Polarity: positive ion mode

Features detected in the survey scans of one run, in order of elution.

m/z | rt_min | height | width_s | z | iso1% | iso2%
154.967 | 6.47 | 8.8e1 | 87 | - | - | -
559.197 | 6.47 | 4.1e1 | 5 | - | - | -
156.988 | 6.48 | 3.3e1 | 9 | - | - | -
355.069 | 6.53 | 3.3e1 | 5 | - | - | -
158.962 | 6.55 | 8.6e1 | 13 | - | - | -
186.979 | 6.55 | 7.8e1 | 3 | - | - | -
231.975 | 6.57 | 3.4e1 | 4 | - | - | -
163.112 | 6.58 | 3.9e1 | 4 | - | - | -
140.991 | 6.63 | 1.1e2 | 5 | - | - | -
186.974 | 6.63 | 8.9e1 | 2 | - | - | -
663.263 | 6.64 | 1.2e2 | 5 | 1 | 52 | -
422.167 | 6.64 | 4.6e1 | 4 | - | - | -
111.519 | 6.64 | 4.2e1 | 3 | - | - | -
647.272 | 6.65 | 3.8e1 | 5 | - | - | -
408.993 | 6.66 | 3.9e1 | 6 | - | - | -
493.081 | 6.67 | 1.1e2 | 3 | 1 | 28 | -
186.980 | 6.67 | 8.1e1 | 3 | - | - | -
141.956 | 6.69 | 5.4e1 | 10 | - | - | -
100.963 | 6.69 | 3.6e1 | 7 | - | - | -
142.990 | 6.70 | 5.0e1 | 60 | - | - | -
116.965 | 6.73 | 3.6e1 | 9 | - | - | -
133.932 | 6.75 | 3.4e1 | 21 | - | - | -
158.962 | 6.76 | 8.2e1 | 31 | - | - | -
177.054 | 6.78 | 6.3e1 | 93 | - | - | -
141.986 | 6.78 | 3.8e1 | 4 | - | - | -
113.962 | 6.79 | 5.1e1 | 6 | - | - | -
114.959 | 6.81 | 5.0e1 | 85 | - | - | -
140.994 | 6.83 | 1.0e2 | 15 | - | - | -
633.247 | 6.84 | 6.0e1 | 3 | 1 | 54 | 24
100.960 | 6.86 | 3.4e1 | 9 | - | - | -
111.521 | 6.86 | 3.3e1 | 7 | - | - | -
186.977 | 6.87 | 8.2e1 | 14 | - | - | -
304.979 | 6.87 | 3.7e1 | 3 | - | - | -
579.162 | 6.91 | 5.3e1 | 4 | - | - | -
297.079 | 6.92 | 3.8e1 | 5 | - | - | -
182.962 | 6.94 | 7.1e1 | 87 | - | - | -
147.933 | 6.98 | 8.5e1 | 12 | - | - | -
108.515 | 6.98 | 3.3e1 | 91 | - | - | -
178.990 | 6.98 | 6.3e1 | 62 | - | - | -
141.957 | 7.03 | 5.5e1 | 28 | - | - | -
158.965 | 7.04 | 6.9e1 | 5 | - | - | -
147.936 | 7.05 | 8.0e1 | 7 | - | - | -
579.159 | 7.06 | 7.7e1 | 5 | 1 | 26 | -
186.979 | 7.08 | 9.6e1 | 62 | 1 | 12 | -
164.043 | 7.08 | 6.7e1 | 5 | - | - | -
133.975 | 7.08 | 6.0e1 | 17 | - | - | -
140.996 | 7.11 | 8.5e1 | 2 | - | - | -
111.520 | 7.11 | 3.5e1 | 6 | - | - | -
149.933 | 7.14 | 8.1e1 | 65 | - | - | -
140.953 | 7.15 | 1.1e2 | 97 | - | - | -
140.997 | 7.18 | 7.9e1 | 8 | - | - | -
581.214 | 7.18 | 4.2e1 | 3 | - | - | -
145.955 | 7.20 | 1.2e2 | 307 | - | - | -
133.931 | 7.20 | 3.3e1 | 25 | - | - | -
147.935 | 7.22 | 8.2e1 | 16 | - | - | -
209.117 | 7.23 | 3.6e1 | 3 | - | - | -
100.959 | 7.23 | 3.3e1 | 21 | - | - | -
178.990 | 7.26 | 5.4e1 | 12 | - | - | -
149.026 | 7.26 | 4.4e1 | 4 | - | - | -
142.989 | 7.29 | 5.0e1 | 6 | - | - | -
149.934 | 7.30 | 7.6e1 | 6 | - | - | -
226.180 | 7.31 | 5.2e1 | 4 | - | - | -
322.990 | 7.33 | 1.2e2 | 5 | 1 | 12 | -
437.112 | 7.33 | 6.1e1 | 5 | - | - | -
364.015 | 7.33 | 4.8e1 | 4 | - | - | -
141.956 | 7.34 | 5.5e1 | 5 | - | - | -
158.963 | 7.36 | 8.0e1 | 60 | - | - | -
142.993 | 7.37 | 3.9e1 | 3 | - | - | -
178.992 | 7.37 | 5.3e1 | 12 | - | - | -
141.987 | 7.37 | 4.0e1 | 9 | - | - | -
142.990 | 7.39 | 4.8e1 | 20 | - | - | -
128.951 | 7.39 | 3.3e1 | 15 | - | - | -
178.990 | 7.43 | 5.5e1 | 21 | 1 | 22 | -
140.993 | 7.44 | 1.1e2 | 20 | - | - | -
661.250 | 7.48 | 3.7e1 | 8 | 1 | 26 | -
133.930 | 7.50 | 3.5e1 | 17 | - | - | -
432.006 | 7.51 | 3.8e1 | 6 | - | - | -
286.958 | 7.52 | 8.5e1 | 5 | - | - | -
284.958 | 7.53 | 8.6e1 | 5 | - | - | -
220.081 | 7.53 | 6.9e1 | 5 | - | - | -
141.957 | 7.53 | 5.3e1 | 11 | - | - | -
141.980 | 7.54 | 3.6e1 | 4 | - | - | -
140.950 | 7.56 | 8.2e1 | 11 | - | - | -
140.994 | 7.58 | 8.3e1 | 4 | - | - | -
119.960 | 7.58 | 3.9e1 | 29 | - | - | -
111.520 | 7.59 | 5.6e1 | 20 | - | - | -
307.068 | 7.59 | 4.1e1 | 5 | - | - | -
156.988 | 7.59 | 3.3e1 | 5 | - | - | -
227.123 | 7.60 | 9.8e1 | 4 | - | - | -
149.933 | 7.61 | 7.9e1 | 21 | - | - | -
133.932 | 7.63 | 3.6e1 | 10 | - | - | -
137.965 | 7.64 | 7.5e1 | 299 | - | - | -
100.962 | 7.64 | 3.3e1 | 11 | - | - | -
140.995 | 7.68 | 9.6e1 | 23 | - | - | -
141.986 | 7.74 | 3.3e1 | 3 | - | - | -
410.979 | 7.78 | 4.7e1 | 4 | - | - | -
562.142 | 7.79 | 7.0e1 | 7 | - | - | -
408.989 | 7.80 | 1.1e2 | 9 | - | - | -
178.991 | 7.80 | 5.3e1 | 11 | - | - | -
141.957 | 7.80 | 4.7e1 | 15 | - | - | -
140.952 | 7.81 | 1.0e2 | 29 | - | - | -
182.963 | 7.81 | 5.6e1 | 12 | - | - | -
410.988 | 7.81 | 5.2e1 | 6 | - | - | -
142.989 | 7.82 | 4.3e1 | 4 | - | - | -
101.967 | 7.83 | 8.5e1 | 317 | - | - | -
113.964 | 7.83 | 4.9e1 | 28 | - | - | -
139.988 | 7.84 | 9.3e1 | 308 | - | - | -
141.983 | 7.86 | 3.5e1 | 6 | - | - | -
186.980 | 7.89 | 8.8e1 | 16 | - | - | -
147.934 | 7.90 | 1.0e2 | 53 | - | - | -
102.506 | 7.90 | 3.4e1 | 21 | - | - | -
111.519 | 7.92 | 4.7e1 | 19 | - | - | -
141.986 | 7.94 | 5.6e1 | 6 | - | - | -
465.679 | 7.98 | 3.6e1 | 11 | - | - | -
149.023 | 8.00 | 5.0e1 | 26 | - | - | -
623.284 | 8.00 | 4.4e1 | 7 | 1 | 51 | -
178.991 | 8.01 | 5.8e1 | 18 | - | - | -
524.106 | 8.01 | 3.9e1 | 5 | - | - | -
317.046 | 8.02 | 8.0e1 | 10 | - | - | -
482.222 | 8.02 | 5.1e1 | 8 | - | - | -
390.986 | 8.02 | 3.3e1 | 4 | - | - | -
335.057 | 8.02 | 7.8e1 | 7 | - | - | -
519.116 | 8.02 | 3.3e1 | 3 | - | - | -
447.185 | 8.03 | 4.2e1 | 8 | - | - | -
141.959 | 8.05 | 5.7e1 | 15 | - | - | -
335.059 | 8.06 | 6.6e1 | 4 | - | - | -
125.964 | 8.09 | 6.0e1 | 7 | - | - | -
177.055 | 8.11 | 6.0e1 | 20 | - | - | -
661.252 | 8.11 | 3.9e1 | 10 | - | - | -
141.955 | 8.13 | 4.3e1 | 5 | - | - | -
154.968 | 8.15 | 6.7e1 | 6 | - | - | -
349.239 | 8.15 | 5.0e1 | 4 | - | - | -
142.987 | 8.16 | 4.4e1 | 8 | - | - | -
113.965 | 8.16 | 4.4e1 | 15 | - | - | -
125.967 | 8.17 | 5.9e1 | 7 | - | - | -
149.021 | 8.21 | 4.0e1 | 11 | - | - | -
228.195 | 8.22 | 5.0e1 | 11 | - | - | -
465.674 | 8.23 | 4.3e1 | 11 | 1 | 29 | -
140.994 | 8.26 | 1.2e2 | 24 | - | - | -
178.992 | 8.26 | 5.2e1 | 13 | - | - | -
465.680 | 8.27 | 4.7e1 | 6 | 2 | 65 | -
101.009 | 8.28 | 9.0e1 | 498 | - | - | -
141.984 | 8.29 | 3.9e1 | 9 | - | - | -
100.960 | 8.29 | 3.6e1 | 10 | - | - | -
133.931 | 8.30 | 4.0e1 | 13 | - | - | -
236.093 | 8.30 | 3.5e1 | 10 | - | - | -
158.153 | 8.31 | 5.5e1 | 10 | - | - | -
140.952 | 8.33 | 9.3e1 | 13 | - | - | -
235.102 | 8.33 | 3.4e1 | 11 | - | - | -
142.991 | 8.35 | 5.2e1 | 22 | - | - | -
281.170 | 8.35 | 4.9e1 | 12 | - | - | -
149.025 | 8.36 | 5.0e1 | 19 | - | - | -
158.961 | 8.40 | 4.9e1 | 6 | - | - | -
141.985 | 8.42 | 4.4e1 | 5 | - | - | -
141.959 | 8.45 | 3.3e1 | 3 | - | - | -
186.978 | 8.46 | 9.2e1 | 24 | - | - | -
154.966 | 8.46 | 7.5e1 | 66 | - | - | -
182.961 | 8.46 | 6.5e1 | 43 | - | - | -
140.952 | 8.48 | 1.0e2 | 36 | - | - | -
114.959 | 8.51 | 4.4e1 | 25 | - | - | -
140.950 | 8.52 | 7.4e1 | 5 | - | - | -
177.055 | 8.53 | 6.6e1 | 8 | - | - | -
243.886 | 8.53 | 3.6e1 | 4 | - | - | -
125.965 | 8.55 | 6.6e1 | 83 | - | - | -
100.959 | 8.56 | 3.7e1 | 11 | - | - | -
147.934 | 8.57 | 8.8e1 | 5 | - | - | -
220.168 | 8.58 | 1.2e2 | 10 | - | - | -
221.174 | 8.59 | 4.4e1 | 5 | - | - | -
141.956 | 8.60 | 3.8e1 | 8 | - | - | -
147.932 | 8.65 | 9.2e1 | 3 | - | - | -
221.172 | 8.65 | 3.4e1 | 6 | - | - | -
149.024 | 8.68 | 4.6e1 | 15 | - | - | -
140.990 | 8.68 | 1.0e2 | 5 | - | - | -
108.515 | 8.68 | 3.8e1 | 63 | - | - | -
186.981 | 8.69 | 8.6e1 | 13 | - | - | -
133.932 | 8.69 | 3.5e1 | 26 | - | - | -
112.518 | 8.72 | 4.9e1 | 4 | - | - | -
156.992 | 8.72 | 3.3e1 | 15 | - | - | -
147.934 | 8.75 | 8.7e1 | 14 | - | - | -
288.288 | 8.75 | 5.9e1 | 13 | - | - | -
177.054 | 8.76 | 6.0e1 | 6 | - | - | -
141.957 | 8.76 | 4.5e1 | 15 | - | - | -
178.991 | 8.78 | 5.5e1 | 29 | - | - | -
140.995 | 8.79 | 1.0e2 | 13 | - | - | -
113.965 | 8.80 | 4.4e1 | 16 | - | - | -
111.519 | 8.82 | 6.9e1 | 5 | - | - | -
113.016 | 8.82 | 3.6e1 | 10 | - | - | -
142.991 | 8.83 | 4.4e1 | 15 | - | - | -
243.886 | 8.85 | 4.5e1 | 5 | - | - | -
158.961 | 8.86 | 4.3e1 | 7 | - | - | -
100.012 | 8.88 | 1.3e2 | 518 | - | - | -
101.072 | 8.88 | 3.8e1 | 30 | - | - | -
114.961 | 8.90 | 4.0e1 | 4 | - | - | -
100.961 | 8.90 | 3.6e1 | 21 | - | - | -
140.994 | 8.92 | 1.0e2 | 39 | - | - | -
139.990 | 8.92 | 6.5e1 | 5 | - | - | -
147.936 | 8.93 | 8.2e1 | 3 | - | - | -
154.967 | 8.94 | 6.8e1 | 211 | - | - | -
158.964 | 8.96 | 4.6e1 | 11 | - | - | -
243.883 | 8.98 | 5.7e1 | 23 | 1 | 26 | -
182.962 | 8.99 | 6.5e1 | 44 | - | - | -
178.058 | 9.00 | 3.7e1 | 9 | - | - | -
119.960 | 9.00 | 3.3e1 | 15 | - | - | -
100.962 | 9.01 | 3.3e1 | 8 | - | - | -
141.987 | 9.02 | 3.3e1 | 6 | - | - | -
156.990 | 9.07 | 3.5e1 | 29 | - | - | -
133.932 | 9.09 | 3.6e1 | 20 | - | - | -
113.965 | 9.10 | 3.7e1 | 16 | - | - | -
114.957 | 9.11 | 4.2e1 | 35 | - | - | -
147.934 | 9.12 | 9.7e1 | 48 | - | - | -
174.957 | 9.12 | 3.4e1 | 7 | - | - | -
142.991 | 9.16 | 4.4e1 | 19 | - | - | -
113.965 | 9.19 | 3.6e1 | 35 | - | - | -
100.960 | 9.20 | 3.5e1 | 7 | - | - | -
243.882 | 9.23 | 5.6e1 | 9 | - | - | -
113.016 | 9.23 | 4.6e1 | 4 | - | - | -
186.980 | 9.25 | 8.7e1 | 51 | - | - | -
133.975 | 9.34 | 6.5e1 | 8 | - | - | -
135.970 | 9.34 | 3.8e1 | 18 | - | - | -
288.290 | 9.34 | 4.6e1 | 13 | - | - | -
140.991 | 9.37 | 1.0e2 | 7 | - | - | -
329.007 | 9.38 | 4.0e1 | 5 | - | - | -
327.006 | 9.39 | 4.8e1 | 17 | - | - | -
178.990 | 9.39 | 4.6e1 | 3 | - | - | -
158.964 | 9.42 | 4.6e1 | 19 | - | - | -
112.517 | 9.42 | 3.7e1 | 8 | - | - | -
141.987 | 9.42 | 3.6e1 | 3 | - | - | -
316.283 | 9.45 | 4.5e1 | 6 | - | - | -
101.070 | 9.45 | 4.0e1 | 15 | - | - | -
156.992 | 9.48 | 3.5e1 | 15 | - | - | -
177.053 | 9.49 | 7.0e1 | 23 | 1 | 16 | -
140.992 | 9.51 | 1.1e2 | 14 | - | - | -
288.286 | 9.51 | 4.6e1 | 5 | - | - | -
101.507 | 9.54 | 1.1e2 | 517 | - | - | -
243.883 | 9.55 | 6.8e1 | 24 | - | - | -
125.968 | 9.55 | 4.9e1 | 6 | - | - | -
149.025 | 9.56 | 4.8e1 | 11 | - | - | -
621.267 | 9.56 | 8.7e1 | 7 | - | - | -
316.280 | 9.56 | 4.3e1 | 9 | - | - | -
178.993 | 9.57 | 4.5e1 | 8 | - | - | -
140.952 | 9.58 | 9.2e1 | 39 | - | - | -
141.981 | 9.60 | 3.7e1 | 4 | - | - | -
158.963 | 9.63 | 3.4e1 | 7 | - | - | -
149.022 | 9.65 | 5.4e1 | 5 | - | - | -
178.989 | 9.65 | 4.7e1 | 12 | - | - | -
464.669 | 9.67 | 8.9e1 | 22 | 2 | 52 | -
125.965 | 9.67 | 5.1e1 | 18 | - | - | -
133.931 | 9.67 | 4.1e1 | 79 | - | - | -
245.883 | 9.67 | 3.5e1 | 4 | - | - | -
114.958 | 9.68 | 4.6e1 | 10 | - | - | -
621.269 | 9.70 | 1.2e2 | 22 | - | - | -
622.272 | 9.73 | 9.0e1 | 27 | 1 | 42 | 13
928.348 | 9.74 | 5.3e1 | 16 | - | - | -
465.171 | 9.75 | 4.5e1 | 15 | - | - | -
149.025 | 9.76 | 5.0e1 | 12 | - | - | -
186.002 | 9.76 | 5.0e1 | 8 | - | - | -
141.982 | 9.82 | 4.3e1 | 8 | - | - | -
325.232 | 9.82 | 4.0e1 | 14 | - | - | -
325.239 | 9.83 | 3.4e1 | 10 | - | - | -
140.990 | 9.84 | 1.2e2 | 7 | - | - | -
245.879 | 9.84 | 3.3e1 | 9 | - | - | -
113.016 | 9.85 | 4.9e1 | 3 | - | - | -
156.990 | 9.85 | 3.4e1 | 8 | - | - | -
147.935 | 9.86 | 9.2e1 | 17 | - | - | -
141.958 | 9.86 | 3.5e1 | 12 | - | - | -
415.212 | 9.87 | 3.9e1 | 7 | - | - | -
186.006 | 9.87 | 3.5e1 | 6 | - | - | -
415.207 | 9.89 | 3.5e1 | 11 | - | - | -
178.992 | 9.89 | 5.1e1 | 34 | - | - | -
114.958 | 9.90 | 4.2e1 | 7 | - | - | -
153.128 | 9.90 | 3.3e1 | 16 | - | - | -
177.053 | 9.91 | 6.6e1 | 37 | - | - | -
142.987 | 9.94 | 4.3e1 | 4 | - | - | -
108.515 | 9.94 | 3.7e1 | 87 | - | - | -
154.968 | 9.94 | 6.2e1 | 10 | - | - | -
318.297 | 9.95 | 5.7e1 | 15 | - | - | -
149.023 | 9.95 | 5.3e1 | 33 | - | - | -
140.953 | 9.96 | 6.3e1 | 25 | - | - | -
928.354 | 9.98 | 3.9e1 | 6 | - | - | -
100.962 | 9.99 | 3.4e1 | 13 | - | - | -
153.130 | 9.99 | 3.3e1 | 5 | - | - | -
111.117 | 10.00 | 9.5e1 | 25 | - | - | -
245.882 | 10.00 | 4.2e1 | 12 | - | - | -
101.072 | 10.00 | 4.1e1 | 19 | - | - | -
254.220 | 10.00 | 3.3e1 | 3 | - | - | -
209.189 | 10.00 | 1.2e2 | 28 | - | - | -
111.520 | 10.00 | 6.4e1 | 4 | - | - | -
297.242 | 10.01 | 4.4e1 | 7 | - | - | -
162.992 | 10.01 | 3.5e1 | 5 | - | - | -
1045.307 | 10.01 | 3.3e1 | 9 | - | - | -
191.178 | 10.02 | 9.7e1 | 25 | 1 | 20 | -
135.117 | 10.02 | 8.1e1 | 22 | - | - | -
367.143 | 10.02 | 3.9e1 | 19 | - | - | -
129.127 | 10.02 | 3.9e1 | 23 | - | - | -
353.205 | 10.03 | 6.8e1 | 18 | - | - | -
1045.547 | 10.03 | 3.5e1 | 5 | - | - | -
153.127 | 10.03 | 3.3e1 | 15 | - | - | -
353.213 | 10.04 | 6.7e1 | 4 | - | - | -
199.169 | 10.05 | 6.0e1 | 19 | - | - | -
1041.301 | 10.06 | 3.4e1 | 8 | 1 | 29 | -
114.957 | 10.06 | 3.4e1 | 9 | - | - | -
346.294 | 10.07 | 6.0e1 | 8 | - | - | -
464.665 | 10.09 | 3.6e1 | 7 | - | - | -
245.878 | 10.10 | 3.5e1 | 7 | - | - | -
1045.557 | 10.10 | 3.3e1 | 7 | - | - | -
297.241 | 10.11 | 4.1e1 | 5 | - | - | -
381.257 | 10.11 | 7.7e1 | 13 | 1 | 32 | -
113.965 | 10.11 | 3.8e1 | 34 | - | - | -
622.273 | 10.13 | 6.5e1 | 30 | - | - | -
140.993 | 10.14 | 1.2e2 | 30 | - | - | -
346.292 | 10.14 | 6.4e1 | 13 | 1 | 21 | -
125.966 | 10.14 | 5.3e1 | 37 | - | - | -
1041.309 | 10.15 | 3.3e1 | 13 | - | - | -
1045.561 | 10.16 | 4.0e1 | 6 | - | - | -
100.963 | 10.17 | 3.6e1 | 5 | - | - | -
243.881 | 10.20 | 7.4e1 | 9 | - | - | -
209.188 | 10.20 | 6.0e1 | 3 | - | - | -
338.234 | 10.20 | 3.4e1 | 5 | - | - | -
145.955 | 10.21 | 1.0e2 | 204 | - | - | -
186.978 | 10.21 | 6.5e1 | 4 | - | - | -
297.244 | 10.21 | 3.3e1 | 8 | - | - | -
318.301 | 10.22 | 4.2e1 | 8 | - | - | -
297.083 | 10.23 | 3.5e1 | 15 | - | - | -
100.959 | 10.23 | 3.3e1 | 8 | - | - | -
518.324 | 10.24 | 4.1e1 | 9 | - | - | -
338.240 | 10.25 | 3.5e1 | 7 | - | - | -
623.281 | 10.27 | 3.5e1 | 10 | - | - | -
297.241 | 10.27 | 3.8e1 | 2 | - | - | -
1045.300 | 10.27 | 3.6e1 | 20 | - | - | -
141.982 | 10.30 | 4.3e1 | 3 | - | - | -
142.990 | 10.31 | 5.0e1 | 6 | - | - | -
354.283 | 10.32 | 5.3e1 | 9 | - | - | -
199.168 | 10.32 | 4.3e1 | 6 | - | - | -
391.281 | 10.32 | 3.8e1 | 4 | - | - | -
293.208 | 10.33 | 7.0e1 | 22 | - | - | -
353.202 | 10.33 | 4.3e1 | 5 | - | - | -
141.991 | 10.33 | 3.7e1 | 5 | - | - | -
381.258 | 10.35 | 6.0e1 | 9 | - | - | -
316.318 | 10.36 | 4.1e1 | 14 | - | - | -
349.133 | 10.36 | 3.6e1 | 6 | - | - | -
476.279 | 10.37 | 5.4e1 | 9 | - | - | -
140.989 | 10.41 | 1.1e2 | 5 | - | - | -
518.320 | 10.43 | 8.0e1 | 7 | - | - | -
186.980 | 10.43 | 7.9e1 | 73 | - | - | -
476.271 | 10.43 | 5.1e1 | 15 | - | - | -
178.990 | 10.43 | 3.9e1 | 30 | - | - | -
367.141 | 10.44 | 3.7e1 | 10 | - | - | -
112.517 | 10.45 | 3.4e1 | 8 | - | - | -
518.324 | 10.46 | 7.9e1 | 13 | - | - | -
141.981 | 10.46 | 4.5e1 | 6 | - | - | -
142.987 | 10.47 | 4.0e1 | 4 | - | - | -
354.281 | 10.48 | 4.4e1 | 7 | - | - | -
149.025 | 10.49 | 5.6e1 | 19 | - | - | -
622.272 | 10.50 | 5.2e1 | 15 | - | - | -
245.879 | 10.50 | 3.7e1 | 3 | - | - | -
359.239 | 10.51 | 4.3e1 | 22 | - | - | -
101.967 | 10.53 | 8.7e1 | 26 | - | - | -
140.953 | 10.54 | 7.0e1 | 17 | - | - | -
147.934 | 10.56 | 9.2e1 | 86 | - | - | -
142.990 | 10.56 | 4.3e1 | 11 | - | - | -
114.955 | 10.57 | 3.3e1 | 4 | - | - | -
354.286 | 10.60 | 4.2e1 | 8 | - | - | -
518.319 | 10.61 | 6.0e1 | 14 | - | - | -
125.967 | 10.61 | 3.9e1 | 5 | - | - | -
140.990 | 10.62 | 1.1e2 | 7 | - | - | -
119.960 | 10.63 | 3.7e1 | 8 | - | - | -
114.959 | 10.63 | 3.6e1 | 24 | - | - | -
147.936 | 10.64 | 9.2e1 | 6 | - | - | -
359.234 | 10.65 | 4.6e1 | 14 | - | - | -
354.280 | 10.65 | 4.5e1 | 5 | - | - | -
125.965 | 10.66 | 4.2e1 | 13 | - | - | -
140.995 | 10.71 | 8.8e1 | 5 | - | - | -
133.931 | 10.75 | 3.6e1 | 44 | - | - | -
349.129 | 10.75 | 3.5e1 | 8 | - | - | -
140.952 | 10.76 | 7.0e1 | 21 | - | - | -
125.965 | 10.76 | 3.9e1 | 14 | - | - | -
293.207 | 10.78 | 5.4e1 | 5 | - | - | -
142.989 | 10.78 | 4.4e1 | 9 | - | - | -
182.962 | 10.79 | 7.1e1 | 119 | - | - | -
137.965 | 10.81 | 4.9e1 | 55 | - | - | -
101.968 | 10.82 | 6.8e1 | 9 | - | - | -
140.993 | 10.84 | 1.1e2 | 10 | - | - | -
245.881 | 10.87 | 4.4e1 | 12 | - | - | -
141.985 | 10.87 | 4.1e1 | 15 | - | - | -
284.908 | 10.87 | 3.4e1 | 7 | - | - | -
142.987 | 10.87 | 5.0e1 | 7 | - | - | -
518.324 | 10.87 | 4.5e1 | 11 | - | - | -
113.015 | 10.91 | 3.4e1 | 13 | - | - | -
520.329 | 10.93 | 4.0e1 | 4 | - | - | -
140.949 | 10.95 | 4.4e1 | 5 | - | - | -
178.993 | 10.97 | 3.5e1 | 19 | - | - | -
111.519 | 10.98 | 6.5e1 | 22 | - | - | -
477.192 | 10.98 | 3.7e1 | 8 | - | - | -
520.337 | 10.99 | 5.2e1 | 7 | - | - | -
114.956 | 11.00 | 3.7e1 | 5 | - | - | -
245.878 | 11.01 | 4.6e1 | 22 | - | - | -
140.954 | 11.04 | 6.1e1 | 4 | - | - | -
149.023 | 11.04 | 5.1e1 | 20 | - | - | -
113.014 | 11.09 | 3.9e1 | 10 | - | - | -
673.287 | 11.11 | 5.8e1 | 16 | 1 | 45 | -
